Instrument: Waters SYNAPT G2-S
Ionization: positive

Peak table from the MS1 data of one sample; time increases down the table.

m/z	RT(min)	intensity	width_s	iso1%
681.433	9.52	7.4e3	42	-
449.322	9.52	7.4e3	30	-
487.301	9.52	7.1e3	17	-
595.467	9.52	7.0e3	64	-
643.454	9.52	7.0e3	59	-
573.373	9.52	6.9e3	25	-
719.444	9.52	6.2e3	34	-
311.294	9.52	6.0e3	21	-
583.359	9.52	5.8e3	25	-
405.297	9.52	5.7e3	30	-
493.387	9.52	5.5e3	51	-
715.510	9.52	5.4e3	30	-
729.489	9.52	5.4e3	34	-
379.281	9.52	5.3e3	76	-
419.312	9.52	5.1e3	34	-
702.440	9.52	4.7e3	46	-
389.303	9.52	4.7e3	21	-
249.258	9.52	4.4e3	46	-
646.472	9.52	3.4e3	59	-
503.372	9.52	3.1e3	25	-
118.066	9.58	1.2e4	30	-
109.102	9.58	1.1e4	25	-
353.266	9.58	1.0e4	26	-
509.343	9.58	7.7e3	26	-
105.070	9.58	7.6e3	34	-
399.249	9.58	7.6e3	16	-
361.307	9.58	7.3e3	25	-
347.292	9.58	7.0e3	30	-
313.273	9.58	6.7e3	34	-
778.602	9.58	6.6e3	25	71
239.148	9.58	4.8e3	39	-
697.420	9.58	4.6e3	46	-
714.659	9.58	4.6e3	25	-
501.375	9.67	1.2e4	25	-
631.490	9.67	9.9e3	97	42
463.338	9.67	9.0e3	30	-
543.364	9.67	7.0e3	30	-
684.538	9.67	6.9e3	21	-
531.402	9.67	6.1e3	21	-
144.102	9.67	3.1e3	100	-
523.360	9.73	1.2e4	17	-
647.484	9.73	1.1e4	56	38
645.468	9.73	7.7e3	54	-
559.395	9.73	6.4e3	38	-
526.409	9.73	5.6e3	17	-
563.390	9.73	5.1e3	42	-
229.143	9.73	4.5e3	54	-
682.522	9.73	3.9e3	17	-
294.167	9.73	3.7e3	17	-
665.426	9.81	1.2e4	26	-
587.390	9.81	1.0e4	30	-
701.435	9.81	9.9e3	33	-
557.379	9.81	8.8e3	30	44
555.365	9.81	8.8e3	17	-
477.354	9.81	7.9e3	39	-
607.379	9.81	7.8e3	21	-
495.308	9.81	7.2e3	21	-
545.380	9.81	6.8e3	42	-
721.449	9.81	5.8e3	35	-
236.168	9.81	5.5e3	118	-
573.353	9.81	4.3e3	26	-
641.436	9.81	4.2e3	46	-
575.369	9.81	3.8e3	38	-
583.394	9.81	3.8e3	38	-
633.505	9.81	3.8e3	75	-
104.071	9.81	2.1e3	59	-
683.427	9.87	1.1e4	59	-
619.417	9.87	9.8e3	21	-
621.398	9.87	4.7e3	26	-
679.408	9.87	3.8e3	47	-
565.370	9.87	2.7e3	30	-
581.379	9.96	9.1e3	21	-
535.394	9.96	6.9e3	42	-
797.158	9.96	6.8e3	16	-
569.379	9.96	5.1e3	26	-
678.442	9.96	4.2e3	50	-
537.350	9.96	4.0e3	25	-
561.408	9.96	3.7e3	38	-
651.386	9.96	3.2e3	17	-
333.094	9.96	2.1e3	210	-
607.359	10.02	1.2e4	16	-
603.385	10.02	6.8e3	60	-
665.399	10.02	3.3e3	21	-
317.120	10.02	3.1e3	174	-
561.355	10.02	2.9e3	26	-
765.507	10.08	1.0e4	17	-
679.457	10.08	9.8e3	21	-
663.485	10.08	5.7e3	25	-
589.404	10.08	5.0e3	30	-
377.121	10.08	1.8e3	96	-
679.419	10.16	1.3e4	21	-
672.486	10.16	1.2e4	68	-
665.438	10.16	8.4e3	38	-
485.380	10.16	6.4e3	12	-
684.430	10.16	5.7e3	55	-
628.464	10.16	4.8e3	55	-
338.283	10.16	4.7e3	22	-
617.440	10.16	3.3e3	21	-
519.403	10.16	3.2e3	26	-
601.446	10.16	3.2e3	38	-
657.411	10.16	2.3e3	38	-
361.146	10.16	2.0e3	130	-
693.426	10.16	1.7e3	29	-
661.429	10.22	6.5e3	33	-
596.470	10.22	5.8e3	51	-
645.452	10.22	4.4e3	21	-
635.389	10.30	1.1e4	17	-
687.456	10.30	1.0e4	55	61
649.408	10.30	7.7e3	21	-
644.457	10.30	4.7e3	68	-
665.472	10.30	2.4e3	34	-
350.254	10.30	2.3e3	113	-
643.427	10.36	1.2e4	17	-
694.435	10.36	1.1e4	17	-
621.412	10.36	1.1e4	38	-
692.460	10.36	8.9e3	21	-
667.428	10.36	2.0e3	29	-
605.475	10.36	1.3e3	38	-
590.388	10.45	8.0e3	21	-
549.414	10.45	7.6e3	24	-
631.417	10.45	7.0e3	34	-
651.457	10.45	5.5e3	33	-
663.422	10.45	4.1e3	21	-
673.463	10.45	3.9e3	50	-
676.519	10.45	3.8e3	21	35
613.481	10.51	8.0e3	46	-
690.490	10.51	1.9e3	29	-
587.467	10.51	1.3e3	46	-
663.464	10.57	1.3e4	16	-
513.412	10.57	1.1e4	16	-
677.436	10.57	9.5e3	75	-
706.495	10.57	7.3e3	16	-
647.491	10.57	6.1e3	16	-
643.433	10.57	4.4e3	33	-
627.398	10.57	3.8e3	33	-
673.484	10.57	3.8e3	29	-
692.494	10.57	2.7e3	21	-
601.434	10.57	1.8e3	29	-
694.555	10.57	1.2e3	21	-
455.312	10.65	6.5e3	13	-
471.286	10.65	4.6e3	17	-
717.515	10.65	3.0e3	76	-
616.500	10.65	2.8e3	79	-
679.567	10.65	2.2e3	34	-
651.516	10.65	1.7e3	33	-
573.415	10.65	1.7e3	24	-
719.500	10.65	1.3e3	13	-
376.259	10.65	1.2e3	189	-
701.529	10.65	1.1e3	25	-
741.521	10.65	9.9e2	25	-
648.430	10.71	1.2e4	17	-
797.160	10.71	9.4e3	17	76
776.231	10.71	8.8e3	13	79
657.501	10.71	6.9e3	54	29
645.436	10.71	6.1e3	17	-
676.549	10.71	5.8e3	29	46
678.563	10.71	3.0e3	45	-
273.094	10.71	1.9e3	205	-
593.384	10.71	1.7e3	21	-
661.439	10.71	1.6e3	32	-
697.492	10.71	1.3e3	46	-
445.223	10.71	6.7e2	61	-
340.357	10.79	8.9e3	17	-
170.097	10.79	5.8e3	235	-
545.380	10.79	3.8e3	25	-
282.221	10.79	1.7e3	58	-
661.481	10.79	1.7e3	34	45
645.500	10.79	1.4e3	17	-
693.505	10.79	1.2e3	25	-
118.087	10.79	9.7e2	54	-
469.328	10.85	1.2e4	17	-
649.486	10.85	1.2e4	17	-
485.301	10.85	1.0e4	17	-
652.463	10.85	7.6e3	21	-
675.474	10.85	7.4e3	21	-
677.450	10.85	6.3e3	12	-
663.497	10.85	1.4e3	29	-
731.489	10.85	1.3e3	32	-
407.212	10.85	9.1e2	74	-
717.471	10.85	9.0e2	17	-
139.123	10.85	7.7e2	156	-
171.120	10.85	6.1e2	66	-
656.493	10.93	9.7e3	53	-
449.359	10.93	9.4e3	16	-
675.479	10.93	6.6e3	29	-
681.504	10.93	1.7e3	37	-
467.205	10.93	1.3e3	49	-
185.115	10.93	1.2e3	46	-
350.267	10.93	9.3e2	66	-
360.243	10.93	7.9e2	69	-
706.489	10.93	7.1e2	32	-
445.169	10.93	6.9e2	53	-
717.529	10.93	6.5e2	49	-
593.219	10.93	5.3e2	62	-
679.445	10.99	3.3e3	24	-
691.451	10.99	2.3e3	24	-
697.476	10.99	1.7e3	32	-
483.343	10.99	1.2e3	29	-
363.154	10.99	1.0e3	58	-
605.436	10.99	8.0e2	24	-
607.394	10.99	6.8e2	53	-
194.120	10.99	6.6e2	86	-
382.316	10.99	6.6e2	61	-
703.553	10.99	5.7e2	37	-
422.265	10.99	4.5e2	24	-
706.471	11.05	8.6e3	16	49
355.283	11.05	5.7e3	25	-
699.489	11.05	4.3e3	20	-
685.517	11.05	4.0e3	16	-
697.507	11.05	3.4e3	20	-
687.495	11.05	2.6e3	20	-
217.105	11.05	2.6e3	210	-
705.499	11.05	2.5e3	29	-
719.514	11.05	1.1e3	61	-
719.484	11.05	9.9e2	61	-
680.577	11.05	9.6e2	54	-
289.068	11.05	9.5e2	160	-
461.197	11.05	7.4e2	41	-
683.520	11.05	7.3e2	37	-
641.416	11.05	6.2e2	34	-
385.291	11.05	5.6e2	86	-
718.518	11.05	5.4e2	34	-
667.433	11.13	3.7e3	37	53
633.506	11.13	2.5e3	44	44
483.178	11.13	2.2e3	63	21
699.471	11.13	1.8e3	42	-
499.152	11.13	1.5e3	70	-
651.464	11.13	1.3e3	32	-
261.110	11.13	9.1e2	71	-
363.307	11.13	8.3e2	81	-
619.430	11.13	7.3e2	41	-
166.085	11.13	6.9e2	71	-
337.235	11.13	6.6e2	98	-
607.448	11.13	6.5e2	25	-
722.493	11.13	4.7e2	22	-
251.047	11.19	3.9e3	17	-
187.126	11.19	1.2e3	172	-
591.495	11.19	8.8e2	74	-
388.393	11.19	8.2e2	78	-
676.504	11.19	6.7e2	42	-
341.172	11.19	6.7e2	44	-
605.473	11.19	6.6e2	52	-
591.465	11.19	5.9e2	34	-
660.485	11.19	5.8e2	20	-
733.514	11.27	6.4e3	20	23
649.466	11.27	1.3e3	45	-
138.103	11.27	1.2e3	143	-
698.506	11.27	7.7e2	54	-
773.550	11.27	7.3e2	41	-
657.476	11.33	3.8e3	17	-
148.087	11.33	1.0e3	86	-
444.243	11.33	8.0e2	147	-
737.464	11.33	7.8e2	32	-
687.458	11.33	7.6e2	44	-
226.158	11.33	7.5e2	61	-
748.518	11.33	7.1e2	54	-
691.459	11.33	6.2e2	73	-
263.237	11.33	5.9e2	99	-
188.118	11.33	5.2e2	37	-
747.558	11.33	4.7e2	54	-
731.545	11.33	4.1e2	49	-
818.603	11.41	3.3e3	20	-
649.477	11.41	1.8e3	49	-
663.479	11.41	1.5e3	20	-
659.523	11.41	1.5e3	12	30
630.465	11.41	8.3e2	24	-
759.554	11.41	7.1e2	62	-
104.959	11.41	5.6e2	29	-
787.581	11.41	5.1e2	32	-
178.134	11.41	4.4e2	118	-
754.048	11.47	9.3e3	17	-
814.571	11.47	6.6e3	17	56
830.543	11.47	5.7e3	17	59
653.453	11.47	5.1e3	37	-
637.477	11.47	1.7e3	45	55
757.528	11.47	1.5e3	20	-
176.119	11.47	7.5e2	160	-
636.435	11.47	5.8e2	29	-
771.558	11.47	5.3e2	24	-
779.517	11.47	4.2e2	17	-
281.051	11.53	8.5e3	32	-
675.500	11.53	1.9e3	25	-
648.466	11.53	1.9e3	57	-
173.079	11.53	1.4e3	172	-
649.440	11.53	1.3e3	61	-
676.492	11.53	9.8e2	20	-
654.565	11.53	9.0e2	32	-
659.489	11.53	8.3e2	37	-
378.277	11.53	7.2e2	42	-
632.525	11.53	7.0e2	33	-
775.552	11.53	5.7e2	25	-
312.165	11.53	5.3e2	57	-
633.463	11.53	4.9e2	37	-
174.102	11.53	4.4e2	69	-
607.431	11.53	4.1e2	32	-
669.450	11.61	2.0e3	36	-
751.475	11.61	1.5e3	41	-
793.533	11.61	1.4e3	29	74
681.478	11.61	6.8e2	29	-
305.157	11.61	4.5e2	29	-
783.069	11.67	6.9e3	25	-
780.590	11.67	6.4e3	17	88
549.412	11.67	3.7e3	17	-
654.456	11.67	1.9e3	37	-
679.465	11.67	1.6e3	66	-
703.469	11.67	1.3e3	41	-
671.458	11.67	1.2e3	25	-
365.137	11.67	1.1e3	49	-
633.492	11.67	9.6e2	74	-
703.545	11.67	9.5e2	54	-
315.178	11.67	7.9e2	52	-
758.565	11.67	7.4e2	20	-
431.380	11.67	7.1e2	49	-
658.522	11.67	6.9e2	40	-
675.519	11.67	6.3e2	44	-
799.546	11.67	4.7e2	36	-
794.587	11.75	3.1e3	20	43
635.426	11.75	1.5e3	44	-
664.481	11.75	1.1e3	32	-
633.475	11.75	9.9e2	37	-
801.564	11.75	7.7e2	25	-
239.149	11.75	6.7e2	111	-
151.098	11.75	5.9e2	118	-
649.448	11.81	1.4e3	40	47
679.450	11.81	1.1e3	32	-
331.210	11.81	6.0e2	114	-
795.612	11.81	5.4e2	29	-
238.152	11.81	4.7e2	32	-
394.874	11.81	4.4e2	37	-
809.611	11.89	4.9e3	15	-
812.590	11.89	4.7e3	12	-
821.586	11.89	6.9e2	20	-
749.514	11.89	6.9e2	17	-
149.108	11.89	6.6e2	155	-
488.270	11.89	5.0e2	99	-
765.492	11.95	1.7e3	33	57
683.494	11.95	1.5e3	32	-
663.492	11.95	7.8e2	42	-
656.419	11.95	4.6e2	44	-
393.297	11.95	4.5e2	37	-
748.555	11.95	4.3e2	57	-
376.216	11.95	3.8e2	61	-
251.181	11.95	3.7e2	45	-
765.488	12.01	2.2e3	32	43
123.092	12.01	2.0e3	198	-
633.470	12.01	1.0e3	37	-
689.499	12.01	6.7e2	20	-
761.602	12.01	6.6e2	29	-
780.510	12.01	5.0e2	28	-
213.113	12.01	3.9e2	15	-
179.064	12.09	1.5e3	181	-
701.519	12.09	9.6e2	37	-
717.516	12.09	8.8e2	77	-
653.436	12.09	8.7e2	37	-
675.458	12.09	8.7e2	49	-
789.563	12.09	8.2e2	49	-
550.627	12.09	6.5e2	62	-
789.599	12.09	5.6e2	72	-
674.507	12.09	5.5e2	24	-
706.508	12.09	5.4e2	40	-
166.109	12.09	4.5e2	20	-
163.123	12.09	4.2e2	74	-
463.396	12.09	3.7e2	32	-
838.631	12.14	3.7e3	17	-
125.108	12.14	2.3e3	202	-
841.613	12.14	2.3e3	17	36
843.589	12.14	1.3e3	20	-
573.486	12.14	8.3e2	45	-
708.486	12.14	8.2e2	49	-
304.300	12.14	4.7e2	72	-
635.478	12.14	3.7e2	29	-
599.502	12.22	5.5e3	20	51
675.501	12.22	1.7e3	25	41
723.451	12.22	1.1e3	57	-
704.494	12.22	6.9e2	24	-
659.525	12.22	6.9e2	40	-
691.479	12.22	6.3e2	44	-
647.476	12.22	5.9e2	37	-
684.565	12.22	5.7e2	57	-
763.544	12.22	5.3e2	49	-
775.597	12.22	5.3e2	42	-
201.114	12.22	3.8e2	40	-
817.631	12.22	3.2e2	37	-
489.412	12.22	3.0e2	53	-
355.069	12.28	7.6e3	25	-
613.480	12.28	5.4e3	20	48
779.504	12.28	1.5e3	45	-
659.496	12.28	1.2e3	36	-
691.501	12.28	1.1e3	33	-
282.222	12.28	1.0e3	82	-
803.572	12.28	5.5e2	57	-
213.111	12.28	5.4e2	44	-
171.120	12.28	5.4e2	70	-
271.152	12.28	5.0e2	114	-
775.548	12.28	4.8e2	45	-
201.074	12.28	4.4e2	57	-
114.092	12.28	4.2e2	42	-
337.274	12.36	5.9e3	15	-
662.570	12.36	5.6e3	25	60
658.478	12.36	5.3e3	49	-
